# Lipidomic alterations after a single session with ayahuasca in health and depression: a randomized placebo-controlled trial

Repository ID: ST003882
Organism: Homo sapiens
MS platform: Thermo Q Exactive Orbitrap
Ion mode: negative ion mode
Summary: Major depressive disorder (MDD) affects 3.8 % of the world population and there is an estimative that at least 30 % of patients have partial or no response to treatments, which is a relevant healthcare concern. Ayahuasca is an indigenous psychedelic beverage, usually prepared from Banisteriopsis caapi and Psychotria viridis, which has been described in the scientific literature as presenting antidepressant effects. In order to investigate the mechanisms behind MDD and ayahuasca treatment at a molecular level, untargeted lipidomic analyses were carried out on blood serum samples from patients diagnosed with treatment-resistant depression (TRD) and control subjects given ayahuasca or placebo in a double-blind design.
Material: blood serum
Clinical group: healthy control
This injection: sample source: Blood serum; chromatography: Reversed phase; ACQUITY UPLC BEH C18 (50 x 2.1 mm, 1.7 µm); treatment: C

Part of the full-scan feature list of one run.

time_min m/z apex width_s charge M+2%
13.57 492.2454 2.0e5 9 - -
13.57 525.2471 1.9e5 10 - -
13.57 197.9630 1.9e5 10 - -
13.57 478.2290 1.9e5 6 - -
13.57 403.1971 1.9e5 14 - -
13.57 389.2183 1.7e5 12 - -
13.57 361.2234 1.5e5 15 - -
13.57 361.1869 1.3e5 17 - -
13.57 315.1811 1.3e5 14 - -
13.57 625.3357 1.0e5 6 - -
13.58 375.2024 3.3e5 8 - -
13.58 162.0196 3.2e5 13 - -
13.58 536.2715 3.0e5 5 - -
13.58 331.1765 2.6e5 12 - -
13.58 726.5447 2.3e5 7 - -
13.58 438.1984 2.2e5 5 - -
13.58 475.2551 2.2e5 11 - -
13.58 411.1791 2.1e5 4 - -
13.58 481.2212 2.1e5 7 - -
13.58 517.3019 1.8e5 12 - -
13.58 492.2088 1.7e5 7 - -
13.58 301.1657 1.6e5 18 - -
13.58 433.2446 1.5e5 10 - -
13.58 415.1972 1.5e5 10 - -
13.58 351.1215 1.4e5 7 - -
13.58 229.1440 1.3e5 11 - -
13.58 273.0982 1.3e5 10 - -
13.58 422.9355 1.3e5 11 - -
13.58 224.0231 1.2e5 15 - -
13.59 216.9190 4.6e5 8 - -
13.59 137.0273 3.2e5 10 - -
13.59 451.2110 2.4e5 12 - -
13.59 510.3290 2.2e5 4 - -
13.59 473.2757 2.2e5 12 - -
13.59 436.1823 1.8e5 7 - -
13.59 489.2708 1.6e5 13 - -
13.59 457.2806 1.4e5 7 - -
13.60 216.9857 2.9e5 7 - -
13.60 552.2665 2.4e5 4 - -
13.60 594.3136 2.0e5 5 - -
13.60 776.6148 1.9e5 4 - -
13.60 461.2753 1.6e5 7 - -
13.60 445.2080 1.5e5 11 - -
13.60 217.0489 1.1e5 8 - -
13.60 487.2913 1.1e5 8 - -
13.62 670.5740 4.5e5 4 - -
13.62 125.8999 2.9e5 7 - -
13.62 539.3457 2.3e5 3 - -
13.62 515.3005 2.1e5 4 - -
13.62 393.2780 1.9e5 4 - -
13.62 371.2076 1.8e5 11 - -
13.62 327.1809 1.7e5 10 - -
13.62 496.2403 1.6e5 7 - -
13.63 264.9462 4.1e5 16 - -
13.63 466.2288 1.5e5 5 - -
13.63 287.1139 1.3e5 8 - -
13.64 234.9757 3.1e5 23 - -
13.64 519.2795 1.7e5 7 - -
13.64 419.2291 1.6e5 8 - -
13.64 343.1760 1.5e5 10 - -
13.64 206.9805 1.4e5 15 - -
13.64 518.9653 1.2e5 7 - -
13.65 616.9886 1.4e5 7 - -
13.65 682.0114 1.2e5 7 - -
13.65 126.9871 1.1e5 6 - -
13.67 216.9855 2.2e5 8 - -
13.67 449.0977 1.6e5 8 - -
13.67 225.1133 1.5e5 14 - -
13.67 359.0839 1.4e5 10 - -
13.67 216.9796 1.3e5 7 - -
13.67 305.1606 8.8e4 10 - -
13.68 136.8631 3.4e5 16 - -
13.68 211.0977 1.4e5 19 - -
13.68 127.0764 1.1e5 12 - -
13.68 217.0294 1.1e5 4 - -
13.68 367.0293 1.0e5 7 - -
13.68 212.1291 9.1e4 15 - -
13.68 437.0254 8.3e4 5 - -
13.69 188.0104 1.4e5 5 - -
13.69 197.0203 8.1e4 15 - -
13.70 217.0863 3.8e5 10 - -
13.70 202.9969 3.2e5 11 - -
13.70 303.2329 1.7e5 19 - -
13.70 141.0243 1.5e5 10 - -
13.70 434.9327 9.6e4 10 - -
13.72 141.0112 3.2e5 17 - -
13.72 247.0135 1.9e5 9 - -
13.72 117.0557 1.6e5 18 - -
13.72 140.9721 1.6e5 16 - -
13.72 171.0275 1.5e5 8 - -
13.72 113.0245 1.2e5 7 - -
13.73 309.0320 1.3e5 10 - -
13.73 137.0607 8.8e4 5 - -
13.74 174.0019 3.0e5 4 - -
13.75 217.0910 2.6e5 7 - -
13.75 141.0121 2.4e5 3 - -
13.75 141.0615 1.6e5 23 - -
13.75 213.0157 1.3e5 8 - -
13.75 197.1185 8.3e4 4 - -
13.76 352.9173 3.5e5 5 - -
